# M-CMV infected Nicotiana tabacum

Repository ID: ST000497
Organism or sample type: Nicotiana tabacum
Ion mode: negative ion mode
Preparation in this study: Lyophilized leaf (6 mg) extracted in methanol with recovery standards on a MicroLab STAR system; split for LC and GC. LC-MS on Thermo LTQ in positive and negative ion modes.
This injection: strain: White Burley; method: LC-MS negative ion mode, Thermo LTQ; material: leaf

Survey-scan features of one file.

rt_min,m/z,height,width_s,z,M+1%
5.40,254.5,5.4e6,2,1,14
5.40,253.5,1.3e6,2,-,-
5.40,509.5,2.1e5,1,1,30
5.40,508.6,1.4e5,2,-,-
5.40,834.2,6.1e4,20,-,-
5.40,251.7,3.6e4,1,-,-
5.40,507.6,3.1e4,1,-,-
5.40,846.3,3.0e4,21,-,-
5.40,506.7,1.5e4,2,-,-
5.40,771.9,1.1e4,2,1,68
5.40,505.4,1.0e4,3,-,-
5.40,300.3,1.0e4,2,-,-
5.40,353.3,9.3e3,3,-,-
5.40,700.6,7.6e3,2,-,-
5.40,92.1,6.9e3,3,-,-
5.41,635.0,1.9e4,2,-,-
5.41,886.3,1.3e4,12,-,-
5.41,186.1,1.2e4,110,-,-
5.41,848.4,1.0e4,5,-,-
5.41,239.3,7.5e3,2,1,27
5.42,873.4,1.2e4,2,-,-
5.42,106.3,7.9e3,3,-,-
5.42,351.4,6.7e3,2,-,-
5.42,227.3,1.4e5,2,1,18
5.42,397.3,8.2e3,2,-,-
5.42,221.3,7.0e3,2,-,-
5.43,277.3,6.5e4,2,1,16
5.43,655.7,6.5e3,3,-,-
5.44,386.9,6.1e4,2,1,16
5.44,833.8,3.0e4,19,-,-
5.44,861.3,2.5e4,13,-,-
5.44,325.4,1.6e5,2,1,18
5.44,669.6,7.7e3,3,-,-
5.44,354.9,6.6e3,5,-,-
5.45,293.3,1.7e4,3,-,-
5.46,244.4,1.0e4,3,1,25
5.47,262.3,9.0e3,3,-,-
5.47,301.4,7.8e4,2,1,25
5.47,242.3,1.3e4,4,-,-
5.48,832.9,2.6e4,6,-,-
5.48,269.4,1.9e4,4,-,-
5.48,271.4,1.9e4,2,1,16
5.48,393.0,8.5e3,8,-,-
5.48,816.7,7.5e3,7,-,-
5.49,297.4,1.4e4,2,-,-
5.49,270.5,1.1e4,2,-,-
5.49,433.4,9.3e3,4,1,25
5.49,92.1,7.0e3,3,-,-
5.50,481.4,1.2e5,2,1,39
5.50,241.3,5.2e4,2,-,-
5.50,291.3,1.1e4,2,-,-
5.51,248.3,9.6e3,1,-,-
5.52,279.3,7.3e4,2,1,17
5.52,339.4,6.3e4,2,1,24
5.52,401.0,1.9e4,2,1,34
5.52,400.4,7.1e3,7,-,-
5.52,205.3,5.8e4,2,1,14
5.53,860.2,5.1e4,15,-,-
5.53,744.7,2.1e4,16,1,45
5.53,887.2,9.7e3,9,1,52
5.53,321.4,6.9e3,2,1,28
5.54,305.3,5.3e5,2,1,24
5.54,345.4,4.4e5,51,1,25
5.54,331.4,3.0e5,42,1,23
5.54,445.5,1.8e5,52,-,-
5.54,832.8,3.8e4,22,-,-
5.54,759.7,2.9e4,50,-,-
5.54,405.5,1.8e4,49,-,-
5.54,882.2,1.7e4,11,1,68
5.54,847.3,1.5e4,25,-,-
5.54,817.5,1.4e4,4,-,-
5.54,373.2,1.4e4,9,-,-
5.54,611.2,1.3e4,3,1,43
5.54,92.3,1.2e4,8,-,-
5.54,485.5,1.1e4,2,-,-
5.54,638.5,9.5e3,18,-,-
5.54,881.3,9.4e3,8,-,-
5.54,816.2,8.2e3,14,-,-
5.54,885.0,6.6e3,4,-,-
5.55,676.5,8.8e3,2,-,-
5.56,483.5,1.5e4,2,-,-
5.56,675.4,1.2e4,4,-,-
5.56,267.4,9.8e3,3,1,21
5.56,862.3,8.6e3,22,-,-
5.56,644.1,7.1e3,3,-,-
5.56,286.6,6.1e4,1,1,20
5.56,285.7,2.2e4,2,-,-
5.56,868.2,1.1e4,13,-,-
5.57,301.3,2.1e4,2,-,-
5.57,618.8,1.9e4,51,-,-
5.57,847.5,9.9e3,10,-,-
5.58,658.9,8.3e3,7,-,-
5.59,804.2,1.4e4,11,-,-
5.59,397.0,1.0e4,6,-,-
5.59,886.5,7.1e3,3,-,-
5.59,255.3,1.2e6,2,1,15
5.59,473.5,4.2e5,2,1,30
5.59,534.9,1.1e5,2,1,24
5.60,111.9,5.5e4,144,-,-
5.60,659.8,2.0e4,36,-,-
5.60,94.9,1.1e4,129,-,-
5.60,876.7,7.4e3,2,1,53
5.60,353.2,7.3e3,13,1,36
5.60,392.6,6.6e3,3,-,-
5.60,548.6,6.6e3,19,-,-
5.61,564.7,9.5e4,17,1,37
5.61,855.4,2.7e4,5,-,-
5.61,406.6,1.3e4,23,-,-
5.61,506.7,6.6e3,11,-,-
5.62,842.3,5.6e4,13,1,49
5.62,547.6,1.1e4,43,-,-
5.62,761.8,1.0e4,47,-,-
5.62,352.6,9.5e3,3,-,-
5.62,495.5,8.1e3,3,-,-
5.63,645.8,3.0e4,49,-,-
5.63,184.1,1.2e4,105,-,-
5.63,281.4,3.0e5,2,1,19
5.63,106.8,1.8e4,33,-,-
5.63,660.8,1.3e4,48,-,-
5.63,794.2,7.9e3,9,-,-
5.64,659.1,1.2e4,3,-,-
5.64,789.0,7.1e3,6,-,-
5.65,349.0,6.3e4,1,1,23
5.65,269.4,2.3e4,2,1,23
5.65,718.7,1.5e4,49,-,-
5.66,856.2,1.4e5,11,1,50
5.66,348.5,1.1e4,10,-,-
5.66,396.7,1.0e4,4,-,-
5.66,381.1,9.7e3,4,1,36
5.66,410.6,9.6e3,4,-,-
5.66,219.2,1.1e5,3,1,16
5.67,397.3,1.8e4,5,-,-
5.67,803.1,1.3e4,8,-,-
5.67,302.5,1.1e4,3,-,-
5.67,779.0,8.7e3,11,1,72
5.67,794.6,8.7e3,8,-,-
5.67,476.6,7.1e3,8,-,-
5.68,336.5,2.4e5,3,1,24
5.68,411.9,1.3e5,3,1,25
5.68,380.0,2.6e4,3,-,-
5.68,841.6,1.3e4,7,-,-
5.68,564.0,1.2e4,2,-,-
5.68,398.1,7.9e4,3,1,29
5.68,411.0,2.8e4,5,-,-
5.68,717.7,2.5e4,49,-,-
5.68,379.3,1.5e4,3,-,-
5.68,392.9,7.1e3,8,-,-
5.68,506.7,7.0e3,7,-,-
5.70,447.6,2.7e4,50,1,31
5.70,269.4,2.5e4,2,1,25
5.70,805.2,1.6e4,11,-,-
5.70,779.4,7.4e3,5,-,-
5.70,485.5,7.0e3,2,-,-
5.71,644.7,2.9e4,37,-,-
5.71,401.0,1.8e4,3,-,-
5.71,855.4,2.0e4,2,-,-
5.71,106.3,9.5e3,9,-,-
5.72,367.6,6.6e3,5,-,-
5.73,404.5,3.4e4,49,-,-
5.73,659.0,1.2e4,6,-,-
5.73,790.7,1.6e4,39,-,-
5.73,92.3,1.2e4,3,-,-
5.73,499.6,8.9e3,2,-,-
5.73,710.8,8.3e3,3,1,48
5.74,372.9,8.1e3,2,-,-
5.74,352.9,7.9e3,4,-,-
5.75,804.7,9.9e3,6,-,-
5.76,606.9,8.7e3,23,-,-
5.76,667.5,8.4e3,19,-,-
5.76,606.2,7.0e3,5,-,-
5.76,884.2,6.5e3,43,-,-
5.76,173.0,2.3e4,58,-,-
5.76,789.7,1.9e4,48,-,-
5.77,807.3,6.8e3,16,-,-
5.79,636.7,3.9e4,1,-,-
5.79,663.9,1.3e4,2,-,-
5.79,664.7,1.2e4,3,1,54
5.79,649.8,1.1e4,48,-,-
5.79,836.1,1.1e4,4,1,69
5.79,650.8,9.9e3,5,1,55
5.79,840.2,9.6e3,11,1,67
5.79,635.9,9.4e3,3,-,-
5.79,318.6,2.0e6,2,1,19
5.79,317.6,5.2e5,2,-,-
5.79,637.6,7.6e4,2,1,33
5.79,316.6,7.5e4,2,-,-
5.79,806.3,1.8e4,19,-,-
5.79,764.5,8.5e3,2,1,78
5.79,879.3,7.9e3,3,-,-
5.79,878.6,7.7e3,3,-,-
5.80,339.5,9.6e3,3,1,27
5.81,315.3,1.0e4,3,-,-
5.81,680.6,6.7e3,6,-,-
5.82,832.5,8.8e4,8,-,-
5.82,844.3,2.9e4,20,1,56
5.82,314.3,2.7e4,5,-,-
5.82,373.3,9.4e3,8,-,-
5.83,283.4,9.5e5,2,1,19
5.83,805.2,2.3e4,10,-,-
5.83,566.9,1.8e4,2,-,-
